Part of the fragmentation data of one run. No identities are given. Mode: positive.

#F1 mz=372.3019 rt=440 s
253.0670,3;
255.2343,13;
268.2670,21;
269.2688,9;
283.2640,100;
284.2567,6;
284.2690,11;
290.8640,4;
310.3132,21

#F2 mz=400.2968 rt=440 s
283.2631,100;
284.2669,14;
296.2976,12;
297.2979,4

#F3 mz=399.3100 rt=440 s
283.2638,100;
284.2680,10;
296.2961,27;
297.2975,3

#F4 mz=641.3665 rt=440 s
157.1038,67;
159.1193,64;
195.1174,31;
203.1421,100;
215.1427,46;
221.1370,45;
221.1551,65;
225.1273,46;
225.1623,31;
247.1676,29

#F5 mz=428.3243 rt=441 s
309.2792,100;
310.2825,15;
311.2919,4

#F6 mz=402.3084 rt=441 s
283.2632,100;
284.2684,16

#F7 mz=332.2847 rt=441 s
187.0111,71;
240.2658,87;
240.2798,87;
271.1961,51;
290.2970,56;
291.2666,100;
292.2454,58;
294.9950,50;
296.3290,66;
313.3291,63

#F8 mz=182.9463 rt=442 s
151.0827,100;
164.0400,56;
167.0881,96;
168.0934,87;
175.7943,56

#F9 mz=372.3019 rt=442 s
240.9837,10;
255.2375,19;
268.2615,99;
283.2675,100;
284.2685,12;
310.3062,13;
310.3185,9;
311.3142,10;
341.2412,10;
356.3577,14

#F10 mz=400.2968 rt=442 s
283.2638,100;
284.2697,12;
296.2988,10;
297.2996,5

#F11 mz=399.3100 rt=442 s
283.2640,100;
284.2658,7;
296.2974,19;
297.3002,4

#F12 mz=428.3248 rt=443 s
305.1083,5;
309.2790,100;
310.2821,17;
311.2962,9

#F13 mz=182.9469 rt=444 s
151.0718,100;
155.0835,18;
164.0783,35;
165.0728,19

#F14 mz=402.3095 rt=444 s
283.2639,100;
284.2633,11;
284.2791,5

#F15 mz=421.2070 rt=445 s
322.2996,4;
343.1322,100

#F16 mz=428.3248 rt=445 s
305.1108,46;
306.1129,6;
309.2796,100;
310.2831,18;
311.2937,20;
312.2973,4;
324.3257,6

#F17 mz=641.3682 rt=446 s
157.0983,100;
171.1178,59;
175.1514,86;
184.0748,41;
193.1172,43;
203.1415,50;
281.1841,44;
283.2652,43;
311.1343,61;
343.1393,53

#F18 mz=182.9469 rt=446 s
150.9965,72;
151.0744,100;
153.1596,63;
155.0750,56;
157.1664,49;
166.9576,49

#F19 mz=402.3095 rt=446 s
283.2630,100;
284.2687,16

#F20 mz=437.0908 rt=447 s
355.1392,44;
357.1501,85;
367.3004,39;
384.3402,31;
385.3074,87;
385.3250,44;
402.3366,100;
403.3209,65;
403.3460,49;
404.3326,34

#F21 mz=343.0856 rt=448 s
226.2125,7;
240.2344,77;
241.2386,12;
283.2654,9;
301.0763,100;
302.0713,10;
302.0868,18;
303.0686,6;
326.3401,26;
327.3588,7

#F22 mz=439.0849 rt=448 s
191.9343,14;
235.1461,9;
312.7354,12;
343.1311,20;
356.1380,10;
357.1512,100;
386.3028,13;
386.3212,14;
399.1614,13;
402.1211,9

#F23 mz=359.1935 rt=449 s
211.9579,90;
340.3607,85;
343.2253,100

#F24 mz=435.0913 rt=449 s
151.0735,30;
288.1655,24;
356.1556,31;
357.1479,100;
363.0830,46;
393.1240,26;
394.1083,60;
394.1281,34;
396.1177,24;
402.3372,38

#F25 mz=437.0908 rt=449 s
184.0715,14;
210.1906,14;
256.9642,14;
283.1216,13;
337.1220,12;
340.3268,13;
357.1487,100;
358.1539,16;
385.3103,12;
396.1044,12

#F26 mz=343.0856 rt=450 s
222.9744,12;
226.2192,10;
240.2314,72;
301.0603,13;
301.0779,100;
302.0662,9;
302.0794,23;
303.1613,10;
326.3307,7;
326.3502,16

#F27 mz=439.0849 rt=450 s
192.9221,11;
227.0694,16;
283.2672,31;
285.1766,10;
340.3297,39;
343.1335,39;
357.1488,100;
358.1514,14;
359.1447,10;
399.1748,10

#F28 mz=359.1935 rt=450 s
340.3497,100

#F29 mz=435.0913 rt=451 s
161.0963,40;
352.1709,56;
354.2280,48;
356.1988,31;
357.1432,57;
357.1548,100;
387.2560,42;
393.3049,41;
394.1241,76;
419.3128,30

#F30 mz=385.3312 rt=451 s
324.3261,100;
325.3294,18

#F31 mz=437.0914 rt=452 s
283.2626,13;
300.2920,11;
300.3183,5;
340.3225,100;
355.1208,5;
357.1372,11;
357.1517,54;
358.1481,8;
366.3439,5;
396.1219,5

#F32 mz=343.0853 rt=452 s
240.2350,71;
241.2444,9;
261.0545,9;
301.0757,100;
301.0854,34;
302.0860,60;
308.3333,11;
326.3343,44;
326.3495,45;
327.3479,14

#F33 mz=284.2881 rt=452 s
243.1354,100;
243.8822,4;
243.8925,3;
244.1410,9;
245.0018,6

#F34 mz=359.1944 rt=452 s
301.2156,3;
302.0869,8;
317.1093,100;
318.1115,32;
319.0986,3;
319.1150,9;
319.2325,3;
320.1145,5;
321.1017,4;
321.2476,5

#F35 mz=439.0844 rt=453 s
283.2762,18;
300.2858,23;
340.3079,32;
340.3224,95;
341.3157,42;
357.1416,100;
357.1556,81;
358.1530,42;
398.2981,17;
401.1491,35

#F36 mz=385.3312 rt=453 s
324.3263,100;
325.3300,21

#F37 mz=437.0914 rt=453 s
198.0915,12;
355.1367,26;
357.1366,59;
357.1560,100;
358.1434,15;
358.1528,31;
372.1752,13;
376.3284,16;
397.3042,13;
398.2980,16

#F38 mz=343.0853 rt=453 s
231.0217,7;
240.2334,60;
261.0571,12;
301.0765,100;
302.0848,57;
303.0793,10;
308.3316,7;
326.3367,27;
326.3473,49;
327.3520,10

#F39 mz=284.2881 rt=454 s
243.1349,100;
243.8925,6;
244.1378,20;
245.8786,7

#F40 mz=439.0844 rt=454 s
271.0396,17;
320.0874,13;
340.3154,15;
340.3282,53;
357.1456,100;
358.1489,46;
358.1666,24;
359.1474,21;
366.3412,15;
397.2973,18

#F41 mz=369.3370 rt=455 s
268.2647,8;
324.3272,100;
325.3292,15

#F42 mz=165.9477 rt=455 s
155.9745,100

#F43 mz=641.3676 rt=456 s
157.0988,46;
159.1177,50;
165.0905,33;
197.1329,33;
203.1425,56;
207.1369,40;
209.1362,32;
221.1556,100;
343.1502,33;
549.3642,41

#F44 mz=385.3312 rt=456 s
324.3268,100;
325.3297,14;
343.1306,12;
343.1481,4;
344.1319,6;
344.1445,4

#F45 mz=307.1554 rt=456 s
171.1125,48;
184.8844,100;
197.1349,48;
207.1182,34;
221.1326,29;
225.9135,44;
247.1519,35;
263.1835,65;
279.2128,44;
289.1935,41

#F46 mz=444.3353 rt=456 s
255.9366,8;
321.1355,30;
321.1498,28;
322.1437,14;
362.1651,100;
363.0798,9;
363.1100,9;
363.1540,14;
363.1679,20;
429.2421,11

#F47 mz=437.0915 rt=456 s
151.1535,11;
247.2333,12;
267.0776,12;
284.2655,16;
313.1702,12;
314.1745,15;
355.1403,30;
357.1492,100;
358.1482,20;
397.1142,14

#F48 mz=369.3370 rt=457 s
268.2672,8;
324.3257,100;
325.3321,16

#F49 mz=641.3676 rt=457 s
157.0966,54;
165.0908,72;
171.1194,42;
183.1193,39;
203.1428,49;
207.1395,35;
209.1372,41;
221.1526,100;
251.1816,34;
549.3611,52

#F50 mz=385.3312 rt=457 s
324.3261,100;
325.3314,20;
343.1300,27;
344.1379,16;
345.1301,4;
368.3910,5

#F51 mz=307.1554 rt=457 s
184.8858,100;
225.9083,36;
225.9182,21;
227.0322,11;
239.1797,18;
265.8931,13;
268.2886,13;
269.2051,14;
269.2144,10;
289.2163,14

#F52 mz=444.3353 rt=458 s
155.9940,6;
195.9157,5;
321.1422,28;
322.1414,7;
362.1670,100;
363.1681,20;
364.1093,7;
364.1601,10;
364.1776,8;
444.3341,15

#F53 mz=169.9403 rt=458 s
149.9741,65;
151.1412,51;
153.1243,58;
155.9678,46;
155.9729,100;
158.0917,58;
159.1125,92

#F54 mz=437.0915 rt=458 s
215.1485,21;
253.1344,17;
285.1825,27;
357.1346,27;
357.1497,100;
358.1526,34;
363.0844,19;
373.2974,18;
397.2949,25;
399.1866,16

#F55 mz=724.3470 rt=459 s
361.1792,82;
507.7898,69;
529.3200,70;
551.3022,100

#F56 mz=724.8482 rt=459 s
432.1949,64;
463.2544,68;
551.2894,61;
551.3094,100

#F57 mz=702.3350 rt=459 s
397.2082,89;
441.2352,90;
449.2346,100

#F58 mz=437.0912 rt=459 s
180.8652,9;
229.0626,10;
282.8057,11;
312.9438,8;
313.1518,8;
315.7972,10;
355.1840,10;
357.1502,100;
358.1556,25;
378.3045,8

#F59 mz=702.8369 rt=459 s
485.2694,67;
529.2983,100;
529.8118,64

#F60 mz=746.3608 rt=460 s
485.2655,100

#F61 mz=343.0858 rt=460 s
159.1194,6;
240.2343,92;
241.2422,15;
242.9004,8;
262.8745,6;
273.1531,6;
298.1686,6;
301.0771,100;
302.0820,38;
303.0834,7

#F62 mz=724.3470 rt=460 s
724.4008,100;
724.5115,1

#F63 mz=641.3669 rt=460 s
184.0726,35;
221.1441,42;
229.0883,73;
229.1622,47;
238.1664,86;
271.1441,39;
287.2148,100;
311.2940,42;
376.2213,37;
635.3412,40

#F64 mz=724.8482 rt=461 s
551.3062,100

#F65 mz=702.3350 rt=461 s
701.3884,1;
702.3877,100

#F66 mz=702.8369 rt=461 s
702.3876,100;
702.8891,83

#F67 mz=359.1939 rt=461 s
340.3565,100

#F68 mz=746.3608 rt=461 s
702.8940,100

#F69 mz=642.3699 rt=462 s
157.1087,13;
161.0422,34;
162.0453,27;
204.0681,13;
225.1236,18;
283.2625,18;
614.3332,100;
614.3522,29;
614.8345,89;
615.3262,29

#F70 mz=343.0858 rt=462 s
226.2189,6;
227.1594,6;
240.2354,75;
241.2332,9;
263.8695,9;
301.0753,100;
302.0790,35;
305.2192,5;
326.3424,7;
326.3582,6

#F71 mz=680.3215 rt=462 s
680.3760,100

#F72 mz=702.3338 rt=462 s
701.3998,1;
702.3882,100

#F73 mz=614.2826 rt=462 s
614.3353,100

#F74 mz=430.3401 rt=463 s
311.2947,100;
312.2982,20

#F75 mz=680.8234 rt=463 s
680.3754,100;
680.8771,75

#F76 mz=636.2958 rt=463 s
463.2544,100

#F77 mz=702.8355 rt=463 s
702.3889,100;
702.8904,78

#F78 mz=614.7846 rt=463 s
562.3069,100

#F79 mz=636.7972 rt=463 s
636.3487,100;
636.8506,74

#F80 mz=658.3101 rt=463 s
658.3616,100

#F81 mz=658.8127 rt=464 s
658.3614,100;
658.8635,75

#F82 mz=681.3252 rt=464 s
680.3755,100;
680.8764,86;
681.3792,37

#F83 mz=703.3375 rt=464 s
184.1066,19;
272.2285,23;
485.2635,21;
570.8214,26;
636.3412,68;
636.3673,34;
636.8536,100;
637.3548,22;
644.3488,22;
652.3067,24

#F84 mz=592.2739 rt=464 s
591.3256,1;
592.3227,100

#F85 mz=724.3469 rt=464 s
208.0975,77;
341.1362,100;
542.7555,67;
549.3176,68;
556.2905,72;
585.3657,86;
585.7949,70;
614.3344,71;
636.3642,82;
658.8497,89

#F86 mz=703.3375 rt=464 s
184.0714,24;
235.1340,41;
537.3030,30;
569.8075,34;
609.2936,24;
614.8423,24;
636.3569,100;
636.8251,40;
637.3638,66;
644.3065,29

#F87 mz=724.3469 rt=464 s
161.0142,51;
311.2625,50;
585.3585,47;
614.3328,54;
636.3431,64;
644.3348,62;
652.8693,57;
658.3521,59;
658.3958,100;
659.3649,63

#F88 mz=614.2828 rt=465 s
613.3395,1;
614.3347,100

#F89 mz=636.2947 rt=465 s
636.3483,100

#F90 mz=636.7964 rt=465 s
636.3481,100;
636.8497,74

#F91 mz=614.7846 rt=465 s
614.3348,100;
614.8367,71

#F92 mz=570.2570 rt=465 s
569.3104,2;
570.3090,100

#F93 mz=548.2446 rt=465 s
547.3091,1;
548.2954,100

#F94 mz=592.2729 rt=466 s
592.3218,100

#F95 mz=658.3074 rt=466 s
522.9244,30;
526.7850,28;
565.2759,25;
589.3170,27;
592.3212,100;
593.3358,31;
614.3465,24;
614.8253,28;
615.3579,38;
639.2776,27

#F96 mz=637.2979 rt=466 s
570.3063,100

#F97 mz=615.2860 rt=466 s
614.3351,100;
614.8370,80;
615.3384,33

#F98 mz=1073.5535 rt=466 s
1073.6030,100

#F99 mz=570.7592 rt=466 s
570.3090,100;
570.8109,66

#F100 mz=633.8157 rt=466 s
570.3179,49;
588.2748,47;
592.3206,100;
592.8212,95;
592.8414,54;
593.3142,66;
609.8021,55;
610.2805,53;
610.7793,47;
611.3039,54

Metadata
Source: Zostera marina
Study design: Eelgrass (Zostera marina) leaf surface and whole tissue metabolites were compared across extraction methods by LC-MS/MS to understand chemical defence against epiphytic yeasts. Surface extracts were obtained by C18 adsorption or isopropanol dipping, and whole leaf extracts by methanol extraction before and after surface removal.
Run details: method: UPLC-QTOF DDA MS/MS, 1 uL injection; material: leaf; extract: leaf surface, isopropanol dipping
Study: Zostera 171106 CDWpeak 150-1200mz
Accession: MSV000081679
